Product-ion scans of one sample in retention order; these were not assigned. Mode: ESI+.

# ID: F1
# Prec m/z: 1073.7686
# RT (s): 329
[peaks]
(110.0725, 20.20)
(115.0858, 21.59)
(183.1492, 61.87)
(211.1438, 41.72)
(217.1353, 24.54)
(226.1170, 100.00)
(280.1697, 20.73)
(323.1716, 36.60)
(327.1650, 24.94)
(354.1759, 45.73)
(436.2562, 36.47)
(507.2182, 24.80)
(511.2948, 25.20)
(512.2957, 21.26)
(598.2948, 22.67)
(624.3812, 29.47)
(640.3760, 22.73)
(753.4372, 20.13)

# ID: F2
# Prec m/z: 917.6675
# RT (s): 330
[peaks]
(101.0752, 26.68)
(115.0855, 32.23)
(183.1488, 58.35)
(198.1248, 37.55)
(211.1435, 63.18)
(217.1344, 24.80)
(226.1192, 100.00)
(226.1548, 28.17)
(233.1306, 23.63)
(245.1299, 26.93)
(309.1596, 33.94)
(323.1695, 45.31)
(354.1762, 36.84)
(436.2547, 27.76)
(507.2227, 27.17)
(624.3677, 25.88)
(640.3857, 28.88)
(641.3767, 25.34)

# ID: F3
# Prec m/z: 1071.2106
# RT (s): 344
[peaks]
(183.1492, 69.58)
(197.1296, 19.73)
(198.1253, 17.97)
(211.1487, 44.26)
(226.1187, 100.00)
(227.1197, 16.69)
(323.1648, 28.17)
(327.1624, 21.22)
(354.1788, 27.71)
(436.2605, 19.06)
(440.2726, 16.28)
(470.2484, 19.12)
(583.8536, 16.63)
(598.3016, 18.58)
(648.4426, 17.91)
(697.3722, 19.46)
(903.2689, 20.81)
(946.5383, 18.79)

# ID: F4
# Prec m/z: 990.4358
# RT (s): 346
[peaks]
(183.1498, 42.82)
(198.1255, 33.67)
(211.1432, 62.94)
(217.1304, 19.90)
(226.1175, 100.00)
(260.1066, 20.40)
(280.1628, 17.96)
(339.2050, 22.57)
(354.1792, 22.28)
(453.2418, 26.46)
(507.2243, 27.10)
(511.2847, 27.10)
(574.8260, 18.96)
(598.3011, 35.11)
(640.3813, 36.77)
(641.3853, 22.35)
(725.4648, 19.54)
(753.4469, 20.91)

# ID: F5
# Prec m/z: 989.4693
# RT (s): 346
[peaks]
(110.0734, 19.35)
(115.0860, 20.96)
(183.1475, 40.36)
(198.1216, 20.18)
(211.1435, 44.56)
(226.1169, 100.00)
(323.1774, 19.60)
(327.1702, 17.26)
(339.1994, 16.06)
(340.1646, 14.98)
(354.1744, 28.61)
(436.2555, 16.64)
(484.7793, 17.26)
(507.2267, 15.28)
(511.2870, 22.20)
(583.8215, 17.94)
(624.3757, 30.83)
(640.8726, 16.80)

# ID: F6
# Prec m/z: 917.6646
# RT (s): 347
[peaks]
(110.0749, 14.34)
(183.1496, 13.49)
(198.1206, 19.12)
(211.1429, 28.78)
(226.1188, 100.00)
(295.1773, 18.97)
(305.1624, 13.06)
(323.1725, 12.54)
(339.1961, 14.34)
(354.1772, 20.35)
(436.2466, 18.02)
(470.2351, 17.54)
(598.3030, 12.20)
(624.3793, 14.06)
(626.3863, 12.82)
(640.3704, 13.68)
(753.4346, 13.39)
(770.4647, 11.58)

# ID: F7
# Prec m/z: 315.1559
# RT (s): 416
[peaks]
(95.0485, 5.69)
(105.0330, 20.65)
(130.9870, 7.26)
(148.9635, 6.75)
(149.0605, 18.88)
(156.9945, 5.99)
(224.1487, 5.89)
(239.1318, 39.60)
(240.1329, 6.14)
(257.1411, 31.37)
(269.0764, 6.14)
(271.0904, 8.63)
(275.1527, 100.00)
(276.1553, 18.13)
(291.1246, 19.34)
(293.1619, 43.65)
(294.1664, 6.35)
(311.1729, 12.38)

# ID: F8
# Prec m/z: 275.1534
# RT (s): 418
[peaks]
(106.0847, 2.34)
(140.0668, 2.52)
(147.0889, 2.21)
(165.0052, 2.26)
(167.0198, 2.70)
(169.0158, 2.67)
(183.0886, 2.21)
(191.0623, 2.49)
(217.0706, 2.80)
(223.1520, 3.05)
(239.1311, 20.02)
(240.1295, 3.61)
(256.2601, 2.57)
(257.1429, 38.55)
(258.1452, 3.64)
(258.2652, 2.42)
(259.1726, 2.82)
(275.1518, 100.00)

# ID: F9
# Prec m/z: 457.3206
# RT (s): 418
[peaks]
(239.1310, 17.29)
(257.1407, 35.55)
(258.1548, 5.79)
(275.1537, 100.00)
(276.1537, 13.89)
(277.1891, 5.14)
(293.1635, 50.10)
(311.1776, 5.02)
(328.6725, 4.30)

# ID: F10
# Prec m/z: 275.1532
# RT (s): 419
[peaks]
(110.0836, 4.00)
(112.9908, 3.38)
(155.8933, 2.79)
(159.0467, 2.70)
(165.0432, 2.79)
(173.0466, 4.39)
(183.9035, 3.38)
(191.0925, 2.94)
(203.0580, 4.03)
(211.0662, 2.73)
(239.1300, 16.27)
(240.1470, 2.70)
(241.1240, 4.12)
(246.0625, 2.96)
(257.1413, 21.73)
(258.1428, 4.33)
(273.1678, 2.91)
(275.1544, 100.00)

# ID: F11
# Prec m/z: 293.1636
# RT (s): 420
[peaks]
(102.9730, 6.38)
(131.0079, 6.33)
(148.9391, 4.71)
(153.9652, 4.45)
(153.9823, 4.50)
(159.0813, 5.81)
(188.1185, 4.39)
(190.9182, 5.23)
(210.0721, 5.13)
(220.1791, 4.97)
(232.0833, 4.71)
(239.1296, 28.37)
(257.1410, 27.47)
(258.1529, 13.92)
(258.2276, 4.92)
(275.1516, 100.00)
(276.1492, 14.44)
(293.1601, 36.94)

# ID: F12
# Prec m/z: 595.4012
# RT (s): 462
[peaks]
(317.1783, 70.21)
(318.1790, 20.75)
(335.1911, 100.00)
(336.1886, 22.51)
(337.1993, 4.09)
(353.2042, 4.01)

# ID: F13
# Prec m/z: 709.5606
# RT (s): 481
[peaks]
(353.2658, 100.00)
(354.2676, 18.91)
(363.7681, 4.86)
(379.2826, 73.88)
(380.2838, 16.93)

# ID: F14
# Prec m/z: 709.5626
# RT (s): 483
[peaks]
(135.1112, 4.11)
(209.0819, 4.59)
(319.1899, 5.14)
(337.2052, 11.58)
(343.1909, 4.55)
(353.2669, 100.00)
(354.2678, 11.03)
(355.2687, 5.38)
(379.2801, 91.41)
(380.2885, 15.98)
(420.8290, 4.27)

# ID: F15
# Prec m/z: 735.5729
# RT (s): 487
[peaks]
(184.0727, 83.84)
(185.0757, 6.00)
(379.2813, 100.00)
(380.2833, 19.89)

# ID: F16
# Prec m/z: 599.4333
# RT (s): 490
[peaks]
(319.1961, 25.15)
(320.1992, 6.93)
(337.2053, 100.00)
(338.2083, 20.83)
(355.2154, 41.75)
(356.2218, 7.42)

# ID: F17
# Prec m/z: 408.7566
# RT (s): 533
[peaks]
(107.0873, 5.32)
(111.9753, 8.91)
(124.9969, 9.71)
(126.9908, 5.75)
(159.0009, 5.26)
(184.0739, 100.00)
(184.9885, 5.26)
(185.0771, 8.72)
(191.0188, 5.75)
(195.0671, 10.51)
(197.0725, 8.10)
(201.8627, 5.44)
(205.0261, 6.25)
(257.1077, 5.81)
(264.2655, 24.00)
(265.2714, 12.81)
(326.7967, 7.92)
(372.8066, 7.05)

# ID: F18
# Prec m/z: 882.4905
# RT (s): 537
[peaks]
(206.0524, 4.06)
(262.0668, 4.16)
(269.0069, 4.27)
(283.0183, 30.10)
(283.9963, 7.10)
(305.9810, 100.00)
(306.9805, 11.98)
(307.9830, 4.44)
(599.4913, 4.47)
(603.5347, 12.52)
(604.5298, 5.97)
(605.5375, 7.51)
(879.7455, 6.21)
(882.4979, 28.03)

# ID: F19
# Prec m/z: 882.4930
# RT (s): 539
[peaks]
(104.1152, 4.77)
(283.0144, 10.99)
(288.9859, 4.86)
(297.9698, 5.12)
(303.9797, 7.53)
(305.9804, 100.00)
(306.9815, 13.75)
(307.9889, 5.08)
(341.3112, 5.03)
(429.4102, 6.30)
(453.2314, 4.90)
(578.5272, 8.53)
(579.5378, 5.78)
(603.5242, 11.21)
(603.6129, 4.90)
(715.6010, 5.87)
(763.6065, 5.16)
(882.4886, 28.66)

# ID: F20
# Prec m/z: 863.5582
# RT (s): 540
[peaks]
(109.0997, 13.00)
(121.1052, 6.90)
(123.1181, 8.45)
(146.9841, 7.57)
(175.1535, 8.51)
(267.2672, 7.17)
(267.9490, 6.37)
(267.9994, 8.11)
(283.0183, 15.95)
(304.0085, 6.63)
(575.5042, 7.51)
(587.5863, 6.63)
(603.5297, 100.00)
(604.5403, 30.42)
(605.5523, 20.18)
(606.5742, 14.94)
(625.5086, 7.24)
(861.5490, 8.18)

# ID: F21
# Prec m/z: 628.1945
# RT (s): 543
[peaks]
(167.0534, 14.40)
(223.0641, 57.47)
(224.0636, 13.78)
(225.0421, 25.46)
(281.0526, 11.76)
(282.0486, 8.59)
(285.0075, 36.84)
(297.0831, 9.05)
(299.0625, 74.22)
(300.0617, 8.76)
(301.0578, 14.70)
(303.0193, 18.90)
(341.0143, 14.78)
(355.0708, 100.00)
(356.0750, 39.75)
(357.0678, 11.83)
(359.0311, 24.67)
(373.0819, 10.96)

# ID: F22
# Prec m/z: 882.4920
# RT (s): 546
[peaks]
(104.1089, 7.84)
(184.0732, 8.31)
(283.0181, 26.20)
(303.9866, 10.31)
(305.9798, 100.00)
(306.9791, 11.03)
(603.5311, 14.28)
(604.5604, 4.28)
(605.5532, 4.84)
(882.4967, 19.41)

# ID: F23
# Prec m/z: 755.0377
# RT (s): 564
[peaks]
(146.9883, 5.06)
(175.1309, 7.68)
(184.0734, 100.00)
(328.2928, 4.12)
(362.2772, 9.43)
(363.2899, 19.46)
(367.3202, 4.28)
(389.2492, 6.53)
(392.2889, 5.98)
(447.2922, 6.32)
(621.4215, 5.52)
(679.4651, 5.33)
(737.5105, 4.35)

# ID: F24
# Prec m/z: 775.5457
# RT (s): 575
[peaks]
(97.1031, 9.75)
(117.0904, 10.49)
(164.0110, 10.29)
(184.0729, 100.00)
(255.1673, 10.56)
(313.1948, 11.85)
(387.2968, 9.89)
(389.2546, 17.13)
(447.2903, 24.04)
(487.3174, 11.78)
(505.3294, 22.68)
(563.3676, 19.17)
(631.5648, 35.35)
(632.5717, 37.99)
(633.5764, 30.66)
(679.4528, 18.62)
(737.5024, 20.79)
(738.5107, 10.02)

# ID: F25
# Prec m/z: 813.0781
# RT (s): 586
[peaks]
(157.1227, 12.02)
(175.1306, 8.54)
(184.0744, 100.00)
(185.0751, 4.57)
(233.1764, 6.14)
(313.1921, 4.89)
(389.2528, 5.64)
(447.2918, 11.16)
(448.2939, 4.31)
(505.3371, 5.72)
(506.3337, 4.08)
(563.3735, 7.71)
(621.4142, 9.38)
(795.5471, 7.06)
(796.5424, 5.75)

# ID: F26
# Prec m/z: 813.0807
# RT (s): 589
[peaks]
(117.0911, 5.80)
(175.1326, 6.49)
(184.0732, 100.00)
(185.0734, 6.11)
(233.1805, 5.12)
(389.2447, 5.80)
(447.2916, 10.06)
(621.4259, 6.63)
(629.5410, 4.10)
(679.4586, 9.88)
(737.5365, 4.47)
(797.5524, 4.10)

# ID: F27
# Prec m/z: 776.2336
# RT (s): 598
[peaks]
(167.0536, 14.00)
(223.0627, 27.10)
(225.0433, 23.51)
(281.0511, 10.75)
(285.0076, 23.07)
(299.0618, 43.48)
(300.0645, 10.68)
(303.0213, 9.96)
(341.0161, 11.57)
(355.0706, 100.00)
(356.0687, 39.28)
(357.0703, 11.96)
(359.0285, 52.00)
(360.0266, 17.92)
(371.0980, 18.74)
(372.1053, 11.05)
(373.0880, 13.89)
(429.0863, 20.04)

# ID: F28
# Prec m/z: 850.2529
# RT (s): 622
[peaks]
(167.0534, 18.30)
(223.0679, 21.13)
(239.0935, 12.32)
(281.0496, 20.81)
(285.0113, 35.18)
(299.0602, 54.59)
(300.0629, 11.00)
(355.0693, 100.00)
(356.0689, 33.35)
(357.0708, 12.21)
(358.0659, 10.68)
(359.0275, 51.61)
(361.0307, 15.37)
(371.0998, 20.92)
(372.1018, 11.14)
(373.0845, 11.64)
(429.0923, 29.76)
(431.0839, 11.71)

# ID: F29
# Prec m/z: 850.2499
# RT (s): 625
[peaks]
(167.0545, 14.61)
(239.0913, 12.48)
(281.0472, 11.72)
(285.0109, 15.66)
(286.0042, 9.99)
(299.0606, 49.10)
(300.0590, 20.34)
(355.0701, 100.00)
(356.0685, 23.91)
(357.0620, 11.84)
(359.0283, 56.59)
(360.0216, 14.10)
(371.1032, 28.54)
(372.0957, 17.44)
(373.0714, 10.86)
(429.0879, 14.67)
(430.0870, 22.58)
(521.4443, 10.52)

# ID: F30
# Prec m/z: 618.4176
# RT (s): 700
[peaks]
(209.1134, 33.11)
(283.2607, 26.22)
(287.0304, 32.79)
(288.9287, 26.88)
(393.9730, 30.18)
(413.9720, 36.06)
(477.9861, 77.05)
(539.9952, 68.21)
(558.0172, 100.00)

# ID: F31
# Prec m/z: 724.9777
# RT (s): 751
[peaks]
(309.9553, 6.17)
(506.3323, 6.17)
(528.1866, 6.77)
(529.3087, 8.16)
(545.1648, 7.50)
(582.0142, 14.21)
(583.3247, 6.53)
(602.0372, 7.62)
(606.7130, 8.04)
(663.9360, 12.40)
(681.9581, 17.05)
(682.9625, 7.01)
(683.9482, 18.20)
(686.9518, 9.55)
(701.9631, 100.00)
(703.9569, 31.25)
(711.9551, 6.71)
(713.9510, 8.40)

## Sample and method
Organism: Homo sapiens
MS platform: maXis
Study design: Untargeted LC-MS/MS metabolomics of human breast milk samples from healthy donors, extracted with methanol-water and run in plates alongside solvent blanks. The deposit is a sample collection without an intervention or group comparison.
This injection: extract: methanol-water (4:1); method: positive ESI, C18 RP-UPLC, maXis Impact, 5 uL injection; clinical group: healthy; material: breast milk
